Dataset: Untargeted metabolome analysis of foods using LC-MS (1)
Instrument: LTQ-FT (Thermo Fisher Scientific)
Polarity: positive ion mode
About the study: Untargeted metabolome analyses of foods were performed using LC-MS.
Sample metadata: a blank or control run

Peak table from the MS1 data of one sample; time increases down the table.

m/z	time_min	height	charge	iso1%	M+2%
690.504	11.03	4.6e3	-	-	-
789.148	11.03	3.2e3	-	-	-
552.414	11.10	2.7e3	-	-	-
613.783	11.13	4.5e3	-	-	-
690.514	11.13	4.4e3	-	-	-
613.794	11.16	4.3e3	-	-	-
552.404	11.19	3.1e3	-	-	-
613.821	11.32	5.3e3	-	-	-
424.955	11.32	2.8e3	-	-	-
690.492	11.35	4.6e3	-	-	-
552.394	11.38	2.9e3	-	-	-
249.206	11.41	2.9e3	-	-	-
613.805	11.48	4.7e3	-	-	-
1380.981	11.54	3.2e3	-	-	-
690.517	11.57	5.5e3	-	-	-
552.414	11.57	3.3e3	-	-	-
424.938	11.57	2.8e3	-	-	-
394.584	11.57	2.6e3	-	-	-
613.797	11.61	5.5e3	-	-	-
424.943	11.61	2.9e3	-	-	-
392.287	11.67	3.1e3	-	-	-
690.537	11.70	5.3e3	-	-	-
789.173	11.70	3.4e3	-	-	-
242.035	11.80	3.0e3	-	-	-
552.423	11.90	3.7e3	-	-	-
394.590	11.90	2.9e3	-	-	-
690.507	12.13	4.9e3	-	-	-
613.785	12.16	5.1e3	-	-	-
690.503	12.16	4.9e3	-	-	-
789.145	12.16	3.5e3	-	-	-
552.410	12.16	3.5e3	-	-	-
1380.961	12.16	2.8e3	-	-	-
424.931	12.26	2.6e3	-	-	-
249.206	12.29	3.0e3	-	-	-
613.809	12.33	4.7e3	-	-	-
552.430	12.33	2.8e3	-	-	-
690.519	12.36	4.7e3	-	-	-
789.166	12.36	3.4e3	-	-	-
613.800	12.39	4.7e3	-	-	-
613.821	12.46	4.0e3	-	-	-
552.439	12.46	2.6e3	-	-	-
690.524	12.49	4.7e3	-	-	-
1381.025	12.56	2.6e3	-	-	-
613.792	12.70	3.6e3	-	-	-
613.783	12.73	5.3e3	-	-	-
690.502	12.73	5.2e3	-	-	-
552.406	12.73	3.1e3	-	-	-
789.158	12.83	3.8e3	-	-	-
325.210	12.83	2.6e3	-	-	-
392.287	12.90	3.4e3	-	-	-
690.553	12.93	4.2e3	-	-	-
613.826	12.93	4.0e3	-	-	-
789.202	12.93	3.2e3	-	-	-
690.536	13.06	5.9e3	-	-	-
613.813	13.06	5.4e3	-	-	-
552.434	13.06	3.9e3	-	-	-
789.175	13.06	3.8e3	-	-	-
424.950	13.06	3.0e3	-	-	-
1381.017	13.06	2.9e3	-	-	-
424.953	13.09	3.0e3	-	-	-
394.600	13.09	2.8e3	-	-	-
613.798	13.23	5.1e3	-	-	-
552.420	13.23	3.4e3	-	-	-
552.432	13.33	3.5e3	-	-	-
690.524	13.47	5.6e3	-	-	-
613.804	13.47	5.5e3	-	-	-
552.423	13.47	4.0e3	-	-	-
1380.998	13.47	3.0e3	-	-	-
394.591	13.50	3.3e3	-	-	-
325.210	13.50	3.1e3	-	-	-
520.712	13.50	2.9e3	-	-	-
436.341	13.53	4.9e3	-	-	-
841.122	13.53	2.8e3	-	-	-
552.411	13.56	4.7e3	-	-	-
424.934	13.56	3.6e3	-	-	-
613.777	13.60	5.7e3	-	-	-
690.495	13.60	5.7e3	-	-	-
424.926	13.60	2.9e3	-	-	-
613.795	13.70	5.7e3	-	-	-
224.012	13.70	3.3e3	-	-	-
424.939	13.70	3.0e3	-	-	-
613.805	13.73	5.6e3	-	-	-
789.172	13.73	4.2e3	-	-	-
552.428	13.73	3.3e3	-	-	-
424.945	13.73	2.8e3	-	-	-
394.580	13.80	3.2e3	-	-	-
182.985	13.80	2.9e3	-	-	-
613.775	13.86	5.2e3	-	-	-
394.573	13.86	2.9e3	-	-	-
690.492	13.90	5.3e3	-	-	-
613.769	13.90	4.6e3	-	-	-
789.130	13.90	4.2e3	-	-	-
552.397	13.90	3.5e3	-	-	-
424.924	13.90	3.3e3	-	-	-
392.287	13.93	3.3e3	-	-	-
249.206	13.97	3.3e3	-	-	-
690.482	14.00	3.1e3	-	-	-
613.758	14.00	2.8e3	-	-	-
789.144	14.07	3.3e3	-	-	-
690.507	14.10	4.9e3	-	-	-
613.807	14.20	4.1e3	-	-	-
690.496	14.41	3.8e3	-	-	-
690.490	14.47	4.8e3	-	-	-
613.772	14.47	4.5e3	-	-	-
424.923	14.47	2.6e3	-	-	-
690.523	14.51	4.6e3	-	-	-
789.168	14.51	3.3e3	-	-	-
552.423	14.51	2.9e3	-	-	-
613.795	14.58	4.4e3	-	-	-
552.415	14.61	2.8e3	-	-	-
613.774	14.75	4.3e3	-	-	-
690.493	14.79	4.4e3	-	-	-
789.140	14.79	3.2e3	-	-	-
552.398	14.79	2.8e3	-	-	-
690.502	14.92	4.6e3	-	-	-
613.782	14.92	4.1e3	-	-	-
552.406	14.92	3.2e3	-	-	-
249.206	14.95	2.7e3	-	-	-
613.802	15.05	3.6e3	-	-	-
789.162	15.05	3.1e3	-	-	-
613.795	15.09	4.6e3	-	-	-
613.772	15.12	4.4e3	-	-	-
325.210	15.12	2.6e3	-	-	-
690.493	15.16	5.1e3	-	-	-
789.129	15.16	3.1e3	-	-	-
690.505	15.42	5.0e3	-	-	-
613.786	15.42	4.6e3	-	-	-
789.148	15.42	3.7e3	-	-	-
552.410	15.42	2.7e3	-	-	-
690.483	15.49	4.9e3	-	-	-
613.758	15.52	2.9e3	-	-	-
1380.940	15.55	2.6e3	-	-	-
613.776	15.58	4.6e3	-	-	-
789.134	15.58	3.9e3	-	-	-
552.400	15.58	3.0e3	-	-	-
613.748	15.62	3.7e3	-	-	-
436.341	15.78	3.9e3	-	-	-
690.537	15.78	3.4e3	-	-	-
613.812	15.78	3.1e3	-	-	-
613.796	15.88	4.7e3	-	-	-
552.406	15.91	3.4e3	-	-	-
424.934	15.91	2.8e3	-	-	-
552.415	15.94	3.4e3	-	-	-
394.579	15.94	2.7e3	-	-	-
789.159	15.97	3.7e3	-	-	-
424.929	16.00	2.8e3	-	-	-
325.210	16.03	2.8e3	-	-	-
690.543	16.13	3.4e3	-	-	-
613.818	16.13	3.3e3	-	-	-
613.800	16.23	5.9e3	-	-	-
789.170	16.23	3.8e3	-	-	-
552.412	16.35	3.3e3	-	-	-
424.935	16.35	2.7e3	-	-	-
613.811	16.42	5.0e3	-	-	-
690.535	16.42	5.0e3	-	-	-
789.180	16.42	3.7e3	-	-	-
394.599	16.42	2.6e3	-	-	-
552.419	16.51	4.0e3	-	-	-
424.943	16.51	3.2e3	-	-	-
394.590	16.51	3.0e3	-	-	-
1380.990	16.51	3.0e3	-	-	-
392.287	16.51	2.9e3	-	-	-
789.165	16.54	3.7e3	-	-	-
789.153	16.57	3.8e3	-	-	-
249.206	16.57	2.7e3	-	-	-
690.507	16.66	5.1e3	-	-	-
789.138	16.66	3.4e3	-	-	-
552.416	16.72	3.5e3	-	-	-
394.596	16.75	2.8e3	-	-	-
613.834	16.81	4.6e3	-	-	-
789.209	16.81	3.4e3	-	-	-
613.805	16.90	5.1e3	-	-	-
690.528	16.90	5.0e3	-	-	-
552.428	16.90	3.5e3	-	-	-
789.175	16.93	3.9e3	-	-	-
424.946	16.93	2.8e3	-	-	-
690.547	17.06	5.3e3	-	-	-
552.438	17.09	3.5e3	-	-	-
1381.034	17.09	2.8e3	-	-	-
424.957	17.09	2.7e3	-	-	-
613.818	17.12	5.2e3	-	-	-
789.189	17.12	4.1e3	-	-	-
690.538	17.16	4.8e3	-	-	-
394.599	17.16	2.6e3	-	-	-
613.794	17.19	4.2e3	-	-	-
690.508	17.29	5.2e3	-	-	-
613.786	17.29	4.8e3	-	-	-
789.148	17.29	3.6e3	-	-	-
552.408	17.29	3.5e3	-	-	-
394.582	17.29	2.6e3	-	-	-
690.514	17.41	4.9e3	-	-	-
789.154	17.41	3.7e3	-	-	-
552.416	17.41	3.3e3	-	-	-
1380.975	17.41	2.8e3	-	-	-
424.937	17.41	2.7e3	-	-	-
392.287	17.48	3.0e3	-	-	-
325.210	17.51	2.7e3	-	-	-
613.813	17.57	4.7e3	-	-	-
552.435	17.57	3.1e3	-	-	-
424.953	17.57	2.8e3	-	-	-
394.599	17.57	2.7e3	-	-	-
613.824	17.67	5.4e3	-	-	-
789.193	17.67	3.9e3	-	-	-
613.790	17.70	5.1e3	-	-	-
690.512	17.70	5.0e3	-	-	-
424.935	17.70	3.1e3	-	-	-
552.411	17.70	3.1e3	-	-	-
424.939	17.73	2.7e3	-	-	-
613.803	17.76	5.5e3	-	-	-
690.526	17.76	5.4e3	-	-	-
789.168	17.76	3.6e3	-	-	-
1380.997	17.76	2.7e3	-	-	-
613.784	17.83	3.5e3	-	-	-
552.408	17.83	2.6e3	-	-	-
613.812	17.89	5.6e3	-	-	-
552.433	17.89	3.5e3	-	-	-
613.805	17.95	3.4e3	-	-	-
1381.027	18.02	3.1e3	-	-	-
394.601	18.02	3.1e3	-	-	-
424.950	18.12	2.8e3	-	-	-
690.515	18.15	4.7e3	-	-	-
613.794	18.18	4.2e3	-	-	-
789.155	18.18	3.2e3	-	-	-
690.505	18.31	6.1e3	-	-	-
613.787	18.31	5.6e3	-	-	-
424.928	18.31	3.6e3	-	-	-
1381.015	18.34	3.2e3	-	-	-
789.178	18.37	4.1e3	-	-	-
552.432	18.37	3.9e3	-	-	-
424.953	18.37	3.0e3	-	-	-
394.599	18.37	3.0e3	-	-	-
920.703	18.37	2.7e3	-	-	-
690.529	18.41	5.2e3	-	-	-
613.795	18.53	4.9e3	-	-	-
1380.980	18.53	2.6e3	-	-	-
690.484	18.63	3.7e3	-	-	-
789.120	18.63	2.8e3	-	-	-
613.770	18.66	3.9e3	-	-	-
552.409	18.69	3.7e3	-	-	-
325.210	18.69	2.6e3	-	-	-
394.579	18.72	2.8e3	-	-	-
613.780	18.79	6.4e3	-	-	-
690.499	18.79	6.1e3	-	-	-
789.138	18.79	4.2e3	-	-	-
552.400	18.79	3.7e3	-	-	-
424.925	18.79	3.5e3	-	-	-
394.575	18.79	3.5e3	-	-	-
502.183	18.79	2.9e3	-	-	-
1380.952	18.85	2.7e3	-	-	-
552.416	19.01	3.4e3	-	-	-
424.940	19.01	2.7e3	-	-	-
613.802	19.04	3.9e3	-	-	-
552.421	19.04	2.9e3	-	-	-
394.587	19.04	2.7e3	-	-	-
613.794	19.07	5.4e3	-	-	-
690.513	19.10	5.3e3	-	-	-
789.150	19.10	3.8e3	-	-	-
789.124	19.13	2.6e3	-	-	-
613.781	19.16	4.8e3	-	-	-
392.287	19.19	3.6e3	-	-	-
789.137	19.29	3.6e3	-	-	-
394.590	19.42	2.6e3	-	-	-
424.944	19.42	2.6e3	-	-	-
690.522	19.45	5.6e3	-	-	-
552.424	19.45	3.3e3	-	-	-
1381.002	19.51	2.8e3	-	-	-
789.124	19.60	3.4e3	-	-	-
613.769	19.64	3.9e3	-	-	-
690.487	19.64	3.8e3	-	-	-
613.778	19.64	3.4e3	-	-	-
552.393	19.64	2.9e3	-	-	-
516.971	19.67	4.3e3	-	-	-
789.152	19.73	3.0e3	-	-	-
1380.989	19.77	2.7e3	-	-	-
613.800	19.86	4.7e3	-	-	-
613.813	19.99	5.0e3	-	-	-
789.181	19.99	3.7e3	-	-	-
552.432	19.99	3.3e3	-	-	-
424.953	19.99	2.6e3	-	-	-
690.486	20.05	4.2e3	-	-	-
789.163	20.24	3.8e3	-	-	-
690.533	20.33	4.1e3	-	-	-
552.430	20.33	3.0e3	-	-	-
613.785	20.37	5.5e3	-	-	-
552.410	20.37	3.7e3	-	-	-
690.509	20.40	5.7e3	-	-	-
789.147	20.43	4.0e3	-	-	-
394.582	20.49	3.1e3	-	-	-
424.932	20.52	2.9e3	-	-	-
613.813	20.68	4.8e3	-	-	-
690.532	20.68	4.8e3	-	-	-
789.174	20.68	3.3e3	-	-	-
552.437	20.71	3.2e3	-	-	-
613.788	20.81	4.8e3	-	-	-
789.154	20.81	4.0e3	-	-	-
394.584	20.81	3.0e3	-	-	-
1380.989	20.84	2.7e3	-	-	-
690.518	20.87	5.1e3	-	-	-
613.814	20.90	4.3e3	-	-	-
552.419	20.96	3.6e3	-	-	-
789.183	20.99	3.4e3	-	-	-
392.287	21.05	3.2e3	-	-	-
613.786	21.14	5.0e3	-	-	-
424.947	21.17	2.7e3	-	-	-
613.774	21.20	4.1e3	-	-	-
789.136	21.20	3.0e3	-	-	-
552.417	21.23	3.0e3	-	-	-
613.794	21.33	4.7e3	-	-	-
613.777	21.45	3.7e3	-	-	-
613.814	21.58	4.6e3	-	-	-
690.495	21.64	4.2e3	-	-	-
690.508	21.64	4.1e3	-	-	-
613.804	21.79	5.0e3	-	-	-
394.581	21.86	2.8e3	-	-	-
325.210	21.86	2.8e3	-	-	-
690.502	21.89	5.0e3	-	-	-
690.510	21.98	4.6e3	-	-	-
552.411	21.98	3.3e3	-	-	-
424.934	22.01	3.0e3	-	-	-
613.795	22.04	5.7e3	-	-	-
394.586	22.04	3.2e3	-	-	-
690.515	22.07	6.0e3	-	-	-
552.418	22.07	4.0e3	-	-	-
424.941	22.07	3.1e3	-	-	-
690.533	22.10	3.9e3	-	-	-
613.782	22.16	5.1e3	-	-	-
789.140	22.16	3.6e3	-	-	-
552.400	22.16	3.2e3	-	-	-
552.413	22.22	2.9e3	-	-	-
613.804	22.31	4.8e3	-	-	-
789.173	22.34	3.7e3	-	-	-
325.210	22.34	2.7e3	-	-	-
690.530	22.43	5.4e3	-	-	-
436.341	22.46	4.4e3	1	32	-
552.437	22.55	3.1e3	-	-	-
424.955	22.55	2.8e3	-	-	-
1381.033	22.55	2.7e3	-	-	-
789.183	22.58	3.3e3	-	-	-
392.287	22.64	2.6e3	-	-	-
1380.981	22.68	2.8e3	-	-	-
613.796	22.74	4.9e3	-	-	-
552.418	22.74	3.2e3	-	-	-
690.521	22.77	4.4e3	-	-	-
690.530	22.80	4.9e3	-	-	-
613.806	22.80	4.4e3	-	-	-
789.172	22.80	3.5e3	-	-	-
424.948	22.80	2.6e3	-	-	-
552.427	22.83	2.9e3	-	-	-
613.776	22.93	3.9e3	-	-	-
424.954	22.96	2.6e3	-	-	-
613.818	22.99	4.8e3	-	-	-
249.206	22.99	2.8e3	-	-	-
690.543	23.02	5.0e3	-	-	-
552.441	23.02	3.2e3	-	-	-
613.808	23.05	4.4e3	-	-	-
690.563	23.18	5.2e3	-	-	-
613.832	23.18	5.1e3	-	-	-
789.208	23.18	3.7e3	-	-	-
552.452	23.18	3.5e3	-	-	-
424.966	23.18	2.8e3	-	-	-
613.838	23.27	4.3e3	-	-	-
613.819	23.30	4.2e3	-	-	-
789.190	23.30	3.5e3	-	-	-
436.341	23.33	3.4e3	1	41	-
424.956	23.33	2.8e3	-	-	-
613.800	23.40	4.8e3	-	-	-
552.425	23.40	3.2e3	-	-	-
424.959	23.46	3.0e3	-	-	-
613.804	23.50	4.5e3	-	-	-
394.605	23.62	2.7e3	-	-	-
436.341	23.72	4.0e3	-	-	-
613.788	23.88	4.8e3	-	-	-
552.433	23.92	3.2e3	-	-	-
789.175	23.95	3.4e3	-	-	-
789.163	24.12	3.6e3	-	-	-
613.798	24.22	4.6e3	-	-	-
690.512	24.22	4.6e3	-	-	-
552.416	24.25	2.9e3	-	-	-
690.499	24.28	4.0e3	-	-	-
690.539	24.38	4.6e3	-	-	-
613.815	24.38	4.5e3	-	-	-
789.187	24.38	3.7e3	-	-	-
613.826	24.41	4.3e3	-	-	-
392.287	24.48	2.7e3	-	-	-
613.805	24.55	5.0e3	-	-	-
1381.007	24.55	2.8e3	-	-	-
613.781	24.58	5.0e3	-	-	-
789.147	24.58	3.5e3	-	-	-
552.407	24.58	3.3e3	-	-	-
394.582	24.58	2.6e3	-	-	-
613.769	24.61	3.4e3	-	-	-
613.825	24.71	3.5e3	-	-	-
690.535	24.78	5.6e3	-	-	-
613.814	24.81	4.6e3	-	-	-
613.791	24.92	3.8e3	-	-	-
613.803	24.95	5.1e3	-	-	-
789.171	24.95	3.8e3	-	-	-
394.593	24.95	3.1e3	-	-	-
789.188	25.01	2.8e3	-	-	-
613.820	25.05	3.9e3	-	-	-
